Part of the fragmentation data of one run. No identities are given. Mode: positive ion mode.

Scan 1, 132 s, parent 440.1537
440.1492 100
433.8503 8
359.1328 7
359.1022 10
337.0820 9
321.0826 9
268.0380 8
257.0396 10
240.0758 11
181.0436 11
157.0149 9
141.0782 9
97.0282 9
87.0315 9

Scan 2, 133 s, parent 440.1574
440.1536 100
431.1530 17
330.1042 15
321.0973 13
319.0704 9
305.0490 8
300.0945 8
283.8752 8
281.1961 14
240.0769 14
229.0495 8
208.0557 12
156.0255 8
148.0358 9

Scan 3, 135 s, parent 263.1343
263.1352 28
261.1288 100
246.0562 2
245.0738 2
193.9787 2

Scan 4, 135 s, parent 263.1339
263.1341 34
261.1299 100

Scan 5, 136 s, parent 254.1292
239.1469 100
235.1114 15
207.1192 34
195.1236 7
151.0934 12
147.0622 18
133.0832 75
131.0665 14
121.0816 13
119.0676 12
103.0720 7
103.0352 43
89.0583 81
87.0383 7

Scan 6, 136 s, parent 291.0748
291.0763 37
289.0890 100
268.8861 5
265.0731 6
262.9760 5
248.0444 9
244.0122 5
239.0261 4
233.0727 5
231.0824 5
227.1975 5
187.0186 4
151.0288 4
128.0809 5

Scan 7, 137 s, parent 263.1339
263.1357 26
261.1301 100
217.0632 2

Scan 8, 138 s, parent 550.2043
550.1996 100
481.1044 8
447.7885 9
411.1300 12
407.0637 8
369.1070 10
359.1245 8
350.1172 15
312.1263 9
310.1238 20
249.0833 10
168.9990 9
157.0166 9
119.0843 9

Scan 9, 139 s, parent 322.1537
322.1532 29
305.1656 2
304.1462 25
303.1399 100
282.9763 2
181.0335 2
172.9369 2

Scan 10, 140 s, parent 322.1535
322.1550 45
319.3653 2
305.1380 4
304.1424 18
303.1386 100
303.0787 4
303.0179 3
239.0424 4
208.1993 2
187.0806 2
182.0822 5
100.9919 2

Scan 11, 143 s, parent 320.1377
320.1403 100
318.1576 6
303.1388 50
281.0372 6
276.1304 7
275.1058 7
262.8430 7
246.0862 7
238.8924 6
234.0202 10
218.9980 6
217.1161 8
130.0833 8
113.0596 6

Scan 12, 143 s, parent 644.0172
644.0081 100
641.0099 11
527.0784 10
519.9398 7
492.5412 8
442.0906 7
438.9837 9
401.0365 8
269.0341 7
222.1136 8
221.1065 11
204.0882 8
103.0383 7
97.0271 16

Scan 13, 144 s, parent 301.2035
285.1795 2
284.1780 16
283.1737 100
239.1473 3
195.1214 2
177.1102 13
134.0880 2
133.0842 23
89.0583 19

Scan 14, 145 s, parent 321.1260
319.1343 100
262.1333 2
261.1263 5

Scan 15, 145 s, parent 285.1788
283.1728 30
283.1373 5
265.1655 4
196.1278 4
178.1156 12
177.1096 20
173.8151 2
151.0924 3
135.0893 4
134.0875 21
133.0844 59
107.0684 3
90.0611 12
89.0584 100

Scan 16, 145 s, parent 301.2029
285.1772 3
284.1777 14
283.1733 100
195.1216 3
177.1109 13
133.0842 26
89.0583 21

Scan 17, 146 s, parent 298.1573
298.1544 5
283.1727 100
251.1448 8
239.1469 6
195.1193 6
177.1099 30
175.0955 7
163.0928 4
147.0616 9
133.0842 52
131.0687 6
103.0372 44
89.0586 75
87.0419 6

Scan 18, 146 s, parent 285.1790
283.1716 42
263.9041 3
221.0550 4
210.0075 4
195.1221 7
178.1109 13
177.1099 22
138.0177 4
134.0866 15
133.0840 59
107.0678 5
92.0647 5
90.0617 9
89.0585 100

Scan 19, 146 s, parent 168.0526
168.0535 100
155.0452 8
152.0939 4
148.0554 12
145.0145 5
143.9942 5
139.0466 11
126.9427 3
119.9467 4
115.0071 3
95.0250 3
89.0519 3
84.9582 17
82.9797 3

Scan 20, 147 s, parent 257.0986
257.0972 100
247.0557 5
239.1514 6
239.1239 4
196.0952 4
184.0020 4
140.0665 5
99.0786 5

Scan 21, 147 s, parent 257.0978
257.0956 100
251.0941 6
189.0652 6

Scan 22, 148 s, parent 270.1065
270.1097 100
268.1861 5
265.0623 6
254.0653 9
253.0829 25
226.0688 5
217.9523 6
211.0596 6
196.9839 6
187.1190 6
152.9616 6
139.0059 4
116.0340 8
108.0443 6

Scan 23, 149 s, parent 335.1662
335.1642 100
333.1534 8
333.1130 57
322.2114 6
304.1431 24
303.1413 50
275.1135 5
259.0489 7
246.0268 6
237.1078 5
221.0622 5
217.1028 4
164.0697 5
145.0172 8

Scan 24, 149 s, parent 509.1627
509.1658 100
445.9767 11
428.1857 8
386.1433 9
359.8199 8
333.0678 12
328.1607 10
325.9521 9
229.0461 12
206.9921 8
193.0439 9
133.9670 8
131.0807 9
89.0581 13

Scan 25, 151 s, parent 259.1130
259.1148 100
255.0091 8
253.0596 6
236.9503 3
218.9314 3
188.9868 2
185.0612 3
77.0034 4

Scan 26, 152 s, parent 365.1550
365.1558 80
363.1618 100
305.1544 5

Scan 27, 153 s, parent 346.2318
344.2260 6
329.2063 7
328.2045 28
327.2002 100
283.1743 5
239.1485 2
221.1362 4
195.1197 2
178.1120 3
177.1098 18
134.0879 5
133.0841 55
90.0609 3
89.0582 40

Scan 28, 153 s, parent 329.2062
329.2036 4
327.1992 83
283.1740 8
239.1475 7
221.1351 4
195.1198 2
178.1121 3
177.1104 40
134.0874 10
133.0839 100
107.0693 4
90.0617 4
89.0583 79
87.0420 3

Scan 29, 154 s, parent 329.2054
329.2065 2
327.2011 83
283.1743 8
239.1463 9
221.1363 9
178.1117 4
177.1093 28
151.0925 2
134.0876 9
133.0843 100
107.0691 4
90.0626 4
89.0580 93
87.0423 4

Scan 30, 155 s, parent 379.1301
379.1252 34
377.1393 100
373.0380 2
346.9937 3
321.1245 5
320.1284 4
319.1338 11
309.9531 3
293.8634 2
277.0080 4
257.9649 3
234.0667 3
160.0091 3
145.0144 2

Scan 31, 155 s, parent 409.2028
409.2042 100
407.1859 28
394.1913 7
392.2097 16
391.2011 8
391.1739 10
364.9287 8
334.0221 8
280.9279 7
269.1044 9
266.9846 9
252.0464 6
241.1132 6
230.1088 7

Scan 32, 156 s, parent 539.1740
539.1697 100
481.2455 6
465.4374 6
456.4479 8
439.2396 7
437.2346 9
420.2369 8
419.2285 20
413.1532 5
395.9377 5
353.1563 6
159.9463 5
142.9347 5
136.9234 5

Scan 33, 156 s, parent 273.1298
273.1292 100
268.9315 5
259.2785 4
258.1288 4
171.1062 7
132.9604 3
113.0588 4

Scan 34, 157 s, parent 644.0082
644.0084 100
641.0748 8
640.9992 30
635.3416 8
602.0298 19
581.9941 7
557.9530 8
452.0402 10
448.4572 10
394.9596 7
239.0769 7
223.0932 7
157.0823 10
147.1143 8

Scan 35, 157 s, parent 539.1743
539.1754 100
537.1637 16
457.1943 7
404.9494 6
375.1957 6
352.0595 6
344.8993 11
329.1377 7
325.1133 13
321.0166 7
289.0567 7
271.0454 7
261.1124 8
172.9794 8

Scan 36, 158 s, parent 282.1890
282.1883 100
277.9551 16
267.0674 9
265.1623 43
232.9775 10
199.0567 11
177.1090 49
157.0963 9
141.1256 8
133.0852 37
97.0981 9
95.0821 20
89.0581 61
81.0678 16

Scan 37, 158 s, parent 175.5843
159.0767 43
154.0608 37
153.0793 72
149.9776 34
147.0596 36
144.9642 33
135.9792 25
133.0039 47
132.1013 32
128.1062 100
117.0396 34
98.0928 29
86.0918 53

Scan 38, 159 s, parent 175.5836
163.0181 14
162.0756 29
156.9657 23
153.0825 100
153.0432 28
139.0684 45
130.0058 25
128.1044 17
125.9715 21
86.0951 59
84.0674 27
81.0679 18

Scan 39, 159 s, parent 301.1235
301.1248 100
297.8658 4
283.1757 3
257.0792 3
243.1298 5
223.9301 3
222.0111 3
220.9796 5
218.9716 3
139.1147 5
139.0019 3
135.0188 3
125.0431 3
95.0850 4

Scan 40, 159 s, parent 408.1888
408.1909 100
363.1603 8
363.0203 6
349.1794 6
337.3127 9
331.1749 9
301.7965 6
281.2209 7
267.1224 7
223.9338 7
190.0398 9
107.0820 7
83.0872 5
81.0657 7

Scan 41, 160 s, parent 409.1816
409.1809 100
407.1873 100
400.2018 2
350.1836 3
349.1819 4
324.8882 2

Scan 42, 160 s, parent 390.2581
388.2534 17
373.2285 5
372.2299 23
371.2262 100
327.1988 5
221.1377 5
177.1095 20
134.0873 2
133.0844 39
89.0583 37

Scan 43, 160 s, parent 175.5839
153.0818 100
152.9392 16
131.0692 17
116.9742 18
87.0433 28
82.0614 28

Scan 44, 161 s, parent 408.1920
408.1906 100
350.1824 7
349.1844 41

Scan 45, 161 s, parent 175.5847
164.0280 23
163.0121 14
161.0604 15
155.9412 14
154.0745 21
153.0839 100
152.9704 14
152.8896 12
151.0249 24
139.0635 23
128.9857 21
106.1068 25
103.0211 22
98.9853 15

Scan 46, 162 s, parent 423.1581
423.1567 85
421.1676 100
421.1015 7
367.1336 5
365.1537 5
363.1606 23
349.0229 6
321.1221 6
251.0765 9
235.0546 5
207.0512 7
190.0434 5
177.0431 5
145.0147 6

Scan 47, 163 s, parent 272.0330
272.0309 5
158.0045 4
157.0127 6
156.0094 100
116.0264 5
108.0426 13
92.0478 12

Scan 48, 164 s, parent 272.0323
272.0320 6
158.0063 6
157.0125 7
156.0094 100
116.0257 4
108.0430 15
92.0483 12

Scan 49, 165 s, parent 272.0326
272.0315 8
158.0058 5
157.0124 6
156.0096 100
116.0260 4
108.0420 13
92.0482 13

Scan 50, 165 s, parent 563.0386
363.0103 3
345.0201 4
326.9878 2
311.0229 4
295.0058 15
294.0140 13
293.0120 100
272.0034 2
271.0304 13

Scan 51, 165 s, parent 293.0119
293.0130 100
259.9807 11
215.1066 5
208.8885 4
202.1064 6
193.1426 8
171.0292 10
139.0321 6
119.9515 4

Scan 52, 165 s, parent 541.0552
273.0235 4
272.0323 10
271.0297 100
158.0026 2
157.0124 2
156.0093 45
108.0436 2

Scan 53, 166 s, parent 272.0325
272.0326 4
158.0062 5
157.0117 7
156.0098 100
120.0533 2
116.0261 4
108.0429 16
93.0522 2
92.0481 19

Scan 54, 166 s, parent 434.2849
432.2796 32
417.2591 5
416.2560 21
415.2530 100
371.2263 3
327.1989 2
309.1888 2
265.1614 3
221.1370 8
177.1105 21
134.0878 3
133.0845 41
90.0620 2
89.0582 43

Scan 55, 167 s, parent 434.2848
432.2799 32
417.2578 5
416.2559 22
415.2531 100
371.2265 3
327.1984 3
265.1626 3
221.1364 6
178.1142 2
177.1098 19
133.0841 33
89.0583 27

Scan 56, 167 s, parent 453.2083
453.2089 100
451.2158 55
450.8038 1
428.8101 1
375.2032 1
349.1773 1
207.0533 1
175.1375 1

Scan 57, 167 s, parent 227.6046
224.0212 10
207.0511 38
205.0893 100
196.0894 10
189.0421 40
183.0777 98
181.0351 12
163.0275 38
161.0620 55
152.0560 13
148.0548 14
145.0162 25
139.0486 16
126.0433 8

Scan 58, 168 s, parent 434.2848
434.2853 2
432.2794 33
417.2582 5
416.2557 23
415.2525 100
371.2245 4
327.1978 3
265.1627 3
221.1362 6
177.1100 18
133.0844 38
89.0582 34

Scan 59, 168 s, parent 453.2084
453.2101 16
451.2144 100
393.2079 9

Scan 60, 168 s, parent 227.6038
225.0394 12
207.0505 82
205.1376 30
205.0893 100
189.0489 21
186.9395 17
183.0787 62
163.0246 71
161.0636 66
150.1006 13
142.9995 12
139.0547 34
138.0984 14
100.9880 13

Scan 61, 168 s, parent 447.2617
447.2640 12
430.2376 21
429.2312 100
393.2073 12
235.1179 8
221.1358 8
191.0887 9
177.1117 15
175.0937 9
147.0633 9
133.0845 24
131.0679 8
103.0373 40
89.0585 28

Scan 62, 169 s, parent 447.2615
447.2603 9
430.2372 17
429.2323 100
393.2085 7
235.1144 6
191.0904 7
177.1111 11
175.0967 5
147.0630 8
133.0850 20
131.0680 5
103.0376 29
89.0581 15
87.0429 5

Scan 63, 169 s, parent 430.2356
416.2554 13
415.2527 100
371.2230 4
327.2013 4
235.1187 4
221.1371 8
177.1097 24
147.0624 6
134.0868 4
133.0840 55
131.0694 3
103.0373 23
89.0581 51
87.0435 5

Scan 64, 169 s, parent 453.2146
453.2150 7
451.2142 100
394.2117 2
393.2082 11

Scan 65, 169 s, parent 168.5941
164.0217 15
163.0224 62
160.0924 100
151.0735 18
151.0361 18
151.0132 32
110.0691 29
89.0637 34

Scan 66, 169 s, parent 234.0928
234.0928 100
216.0978 7
207.0555 8
205.0918 8
204.0675 7
203.0724 7
189.0417 5
183.0769 20
174.0699 7
161.0645 7
152.0591 11
141.0876 4
139.0484 9
117.0390 4

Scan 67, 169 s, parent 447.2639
447.2614 8
431.2394 5
430.2385 25
429.2318 100
393.2076 6
383.2262 5
235.1149 6
191.0892 5
177.1102 15
175.0945 4
147.0620 5
133.0837 33
103.0371 28
89.0577 12

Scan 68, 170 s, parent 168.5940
163.0146 38
160.0891 100
147.0717 18
146.0735 84
144.9998 17
140.9925 15
140.1475 21
130.1243 23
114.1268 22
104.9753 23
97.9854 27

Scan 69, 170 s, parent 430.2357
430.2409 10
416.2588 14
415.2523 100
371.2267 6
265.1621 6
235.1130 8
221.1364 13
177.1111 34
147.0627 8
134.0884 9
133.0854 60
103.0377 46
89.0582 54
87.0420 8

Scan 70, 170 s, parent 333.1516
333.1501 100
331.1712 26
331.1174 6
328.0554 6
314.8705 6
291.0135 5
273.1354 9
247.0977 29
243.1223 7
233.0742 6
204.0025 6
179.0370 7
170.9976 5
89.0607 5

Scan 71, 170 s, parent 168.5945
163.0019 43
161.0885 78
160.0883 97
156.0456 53
153.0157 45
145.9948 42
144.0645 100
143.0604 53
129.0467 72
128.0494 47
127.9512 42
103.0288 67
100.9768 60
83.0594 55

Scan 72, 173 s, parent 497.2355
497.2367 100
495.2417 72
495.1383 2
451.2123 1

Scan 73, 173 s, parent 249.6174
233.0683 47
227.1014 100
207.0519 59
205.0901 30
196.0835 26
189.0416 30
187.0276 15
183.0778 39
163.0249 44
161.0638 45
148.0514 13
145.0141 23
139.0486 26
89.0574 14

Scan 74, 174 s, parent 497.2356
497.2361 33
495.2411 100
437.2360 10
124.0380 3

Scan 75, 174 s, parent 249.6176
240.1087 13
233.0664 18
227.1016 66
207.0530 52
205.0898 27
196.0970 11
189.0409 22
183.0753 34
163.0266 22
161.0623 25
152.0562 12
145.0154 14
126.0422 11
124.0369 100

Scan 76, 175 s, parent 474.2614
460.2817 13
459.2786 100
427.2503 2
415.2520 3
265.1628 4
221.1364 8
191.0876 3
177.1104 19
134.0854 2
133.0844 38
131.0694 3
103.0373 12
89.0584 36
87.0423 3

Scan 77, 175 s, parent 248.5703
233.0734 6
227.1043 29
208.0550 4
207.0510 11
189.0424 10
183.0730 14
161.0615 6
139.0527 15
125.0424 7
124.0375 100
124.0121 5
107.0963 5
106.0280 10
80.0480 5

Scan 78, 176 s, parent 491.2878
491.2881 16
474.2631 31
473.2571 100
437.2350 30
427.2538 9
235.1137 8
221.1355 9
191.0887 10
177.1104 14
147.0646 8
133.0829 32
103.0373 46
89.0583 26
87.0418 12

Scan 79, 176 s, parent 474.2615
460.2841 17
459.2788 100
265.1606 4
235.1210 5
221.1368 10
207.1182 4
191.0886 6
177.1114 37
175.0930 5
147.0628 4
133.0843 48
103.0371 29
89.0576 48
87.0423 7

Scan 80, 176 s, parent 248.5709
233.0724 15
231.2917 17
227.1016 38
207.0507 26
205.0919 18
183.0751 14
181.0251 13
175.0864 14
169.0446 13
163.0258 23
156.0715 19
125.0412 20
124.0375 100
78.0352 14

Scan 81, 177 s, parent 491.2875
491.2851 24
474.2636 36
473.2559 100
437.2361 45
429.2386 9
385.2005 12
235.1159 21
191.0881 20
177.1092 21
147.0618 22
133.0821 23
103.0372 45
89.0579 19
87.0417 21

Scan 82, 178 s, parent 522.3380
522.3385 5
520.3322 94
505.3093 5
504.3098 22
503.3058 100
459.2780 2
353.2169 2
309.1897 3
265.1620 4
221.1366 6
177.1103 19
134.0879 2
133.0841 35
89.0582 30

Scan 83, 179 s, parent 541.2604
541.2616 100
539.2652 49
526.3628 1
501.8518 1
496.9646 1
495.2482 2
478.8007 1
430.2191 1
408.0857 1
393.2076 1
269.1884 1
259.1247 1
232.9669 1
177.1109 2

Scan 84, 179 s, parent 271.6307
251.0782 20
249.1175 100
233.0674 24
227.1037 11
207.0544 20
205.0892 10
196.0820 17
189.0441 13
183.0784 8
181.0377 6
163.0247 10
161.0627 15
145.0146 18
89.0560 8

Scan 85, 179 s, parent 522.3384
522.3369 5
520.3321 94
505.3116 5
504.3088 24
503.3058 100
459.2796 3
415.2527 2
309.1903 3
265.1640 3
221.1367 7
177.1104 19
134.0876 2
133.0840 36
89.0581 31

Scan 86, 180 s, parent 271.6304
251.0783 42
250.1137 12
249.1157 100
240.1091 14
233.0715 21
227.1022 35
207.0528 60
205.0912 18
189.0413 27
183.0760 29
163.0255 9
161.0633 29
139.0497 11
89.0572 14

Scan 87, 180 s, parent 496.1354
496.1356 100
494.2322 5
452.8232 5
375.9977 5
374.1033 5
373.1024 27
373.0686 8
298.2062 5
250.0642 11
235.1154 4
214.9617 5
135.0350 5
124.0376 54
106.0284 13

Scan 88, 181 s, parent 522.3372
522.3331 3
520.3314 92
505.3123 5
504.3096 27
503.3061 100
459.2776 4
309.1879 2
265.1622 3
221.1374 5
177.1105 23
134.0867 4
133.0845 42
89.0584 38
87.0427 2

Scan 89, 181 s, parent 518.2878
504.3098 15
503.3059 100
459.2770 3
415.2570 3
309.1832 3
265.1654 4
235.1118 3
221.1385 9
177.1109 22
133.0840 55
131.0689 4
103.0372 11
89.0585 43
87.0426 5

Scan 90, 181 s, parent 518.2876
504.3159 14
503.3057 100
459.2803 3
279.1406 5
235.1136 4
221.1372 7
191.0881 6
177.1104 23
147.0644 3
134.0860 5
133.0841 49
103.0376 26
89.0578 50
87.0427 6

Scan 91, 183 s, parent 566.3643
566.3638 6
564.3586 100
549.3359 4
548.3351 16
547.3324 62
221.1378 4
177.1099 13
133.0845 24
89.0583 24

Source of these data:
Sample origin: Homo sapiens
Mass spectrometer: maXis impact HD
Method: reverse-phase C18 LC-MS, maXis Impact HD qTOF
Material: stool (fecal swab)
Extract: 90% ethanol-water
Project: American Gut Phase 1 - Metabolomics
